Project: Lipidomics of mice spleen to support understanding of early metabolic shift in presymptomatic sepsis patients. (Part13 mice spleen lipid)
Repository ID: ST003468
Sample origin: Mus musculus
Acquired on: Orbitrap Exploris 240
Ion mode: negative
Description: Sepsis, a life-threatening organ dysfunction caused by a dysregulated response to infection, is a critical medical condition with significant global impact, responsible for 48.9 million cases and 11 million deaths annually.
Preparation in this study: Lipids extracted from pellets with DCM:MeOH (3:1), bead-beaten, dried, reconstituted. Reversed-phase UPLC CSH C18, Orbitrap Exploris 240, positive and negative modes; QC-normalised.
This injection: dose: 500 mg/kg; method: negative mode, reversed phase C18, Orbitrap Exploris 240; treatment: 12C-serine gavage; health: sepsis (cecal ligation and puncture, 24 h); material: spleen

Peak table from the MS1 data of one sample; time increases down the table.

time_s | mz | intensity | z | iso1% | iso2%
823 | 210.950 | 2.0e5 | - | - | -
823 | 754.356 | 1.8e5 | - | - | -
823 | 256.955 | 1.8e5 | - | - | -
823 | 756.354 | 1.5e5 | - | - | -
823 | 1249.198 | 1.2e5 | - | - | -
824 | 769.622 | 1.5e5 | - | - | -
824 | 1065.222 | 5.9e5 | 1 | 76 | 80
824 | 1206.060 | 3.7e5 | 1 | 75 | 66
824 | 1075.116 | 3.4e5 | - | - | -
824 | 1084.147 | 3.1e5 | - | - | -
824 | 1074.116 | 3.1e5 | - | - | -
824 | 1205.059 | 3.0e5 | - | - | -
824 | 1295.110 | 1.9e5 | 1 | 110 | 91
824 | 1215.161 | 1.7e5 | - | - | -
824 | 936.669 | 1.6e5 | 1 | 68 | -
824 | 1251.067 | 1.4e5 | 1 | 95 | -
824 | 1066.090 | 1.3e5 | - | - | -
824 | 1306.210 | 1.2e5 | - | - | -
825 | 1076.117 | 5.2e5 | 1 | 73 | 54
826 | 861.184 | 3.1e5 | 1 | 78 | 82
826 | 440.889 | 2.1e5 | - | - | -
826 | 343.994 | 1.5e5 | - | - | -
826 | 1086.218 | 1.4e5 | - | - | -
826 | 1337.066 | 1.4e5 | 1 | 123 | -
826 | 300.902 | 1.2e5 | - | - | -
826 | 1042.122 | 5.8e5 | 1 | 62 | 39
826 | 1040.123 | 5.0e5 | 1 | 92 | -
826 | 1050.151 | 4.0e5 | 1 | 71 | 79
826 | 977.231 | 4.0e5 | 1 | 90 | 81
826 | 521.083 | 3.9e5 | 1 | 47 | 25
826 | 964.211 | 3.6e5 | - | - | -
826 | 1031.158 | 2.4e5 | - | - | -
826 | 661.110 | 2.3e5 | - | - | -
826 | 1032.091 | 1.9e5 | 1 | 88 | 60
826 | 715.572 | 1.8e5 | - | - | -
826 | 662.111 | 1.8e5 | 1 | 58 | -
826 | 1030.092 | 1.6e5 | 1 | 84 | -
826 | 207.837 | 1.3e5 | - | - | -
826 | 372.901 | 1.3e5 | - | - | -
826 | 362.940 | 1.3e5 | - | - | -
826 | 1250.115 | 1.2e5 | - | - | -
826 | 910.652 | 1.2e5 | - | - | -
827 | 1181.207 | 3.1e5 | - | - | -
827 | 1192.098 | 1.8e5 | 1 | 89 | 92
827 | 368.889 | 1.6e5 | - | - | -
827 | 780.372 | 1.5e5 | - | - | -
827 | 1156.188 | 4.6e5 | - | - | -
827 | 1390.003 | 2.8e5 | 1 | 80 | 73
827 | 879.125 | 1.7e5 | 1 | 53 | -
827 | 232.915 | 1.4e5 | - | - | -
827 | 1388.003 | 1.3e5 | 1 | 109 | -
827 | 306.919 | 1.2e5 | - | - | -
828 | 949.163 | 7.8e5 | 1 | 90 | 81
828 | 1076.190 | 2.3e5 | 1 | 97 | 80
828 | 1176.103 | 2.2e5 | 1 | 47 | -
828 | 1075.190 | 1.9e5 | - | - | -
828 | 1103.195 | 1.6e5 | - | - | -
828 | 1174.110 | 1.6e5 | 1 | 76 | -
828 | 205.840 | 1.5e5 | - | - | -
829 | 1040.215 | 5.5e5 | 1 | 96 | 59
829 | 1039.216 | 4.8e5 | - | - | -
829 | 1323.108 | 2.0e5 | 1 | 114 | 100
829 | 664.588 | 1.0e6 | 1 | 41 | -
829 | 638.573 | 9.8e5 | 1 | 45 | 11
829 | 655.563 | 4.1e5 | 1 | 52 | -
829 | 654.560 | 3.8e5 | - | - | -
829 | 628.544 | 3.7e5 | 1 | 40 | 35
829 | 772.585 | 2.5e5 | 1 | 42 | -
829 | 732.576 | 1.6e5 | - | - | -
830 | 990.646 | 6.0e5 | 1 | 57 | -
830 | 567.088 | 3.2e5 | 1 | 56 | 32
830 | 1011.128 | 2.3e5 | - | - | -
830 | 493.242 | 2.2e5 | - | - | -
830 | 927.677 | 1.8e5 | - | - | -
830 | 1058.635 | 1.5e5 | - | - | -
830 | 707.561 | 1.3e5 | - | - | -
831 | 859.690 | 9.0e5 | 1 | 50 | 15
831 | 1145.091 | 5.4e5 | 1 | 99 | 97
831 | 1101.253 | 5.0e5 | 1 | 79 | 92
831 | 461.116 | 3.2e5 | 1 | 46 | -
831 | 803.106 | 3.1e5 | 1 | 73 | -
831 | 1114.228 | 3.0e5 | - | - | -
831 | 1379.108 | 2.8e5 | 1 | 118 | -
831 | 912.625 | 2.5e5 | 1 | 72 | 61
831 | 1122.237 | 2.4e5 | 1 | 63 | -
831 | 1400.031 | 2.4e5 | 1 | 63 | 75
831 | 984.630 | 2.3e5 | 1 | 70 | -
831 | 953.590 | 2.2e5 | 1 | 61 | -
831 | 893.155 | 2.2e5 | - | - | -
831 | 867.648 | 2.2e5 | - | - | -
831 | 939.645 | 2.1e5 | - | - | -
831 | 1010.132 | 2.1e5 | - | - | -
831 | 1037.234 | 2.0e5 | - | - | -
831 | 980.615 | 1.9e5 | - | - | -
831 | 1161.148 | 1.7e5 | 1 | 69 | -
831 | 895.153 | 1.6e5 | - | - | -
831 | 1371.159 | 1.6e5 | - | - | -
831 | 938.633 | 1.6e5 | - | - | -
831 | 1021.576 | 1.5e5 | 1 | 64 | -
831 | 1181.191 | 1.4e5 | - | - | -
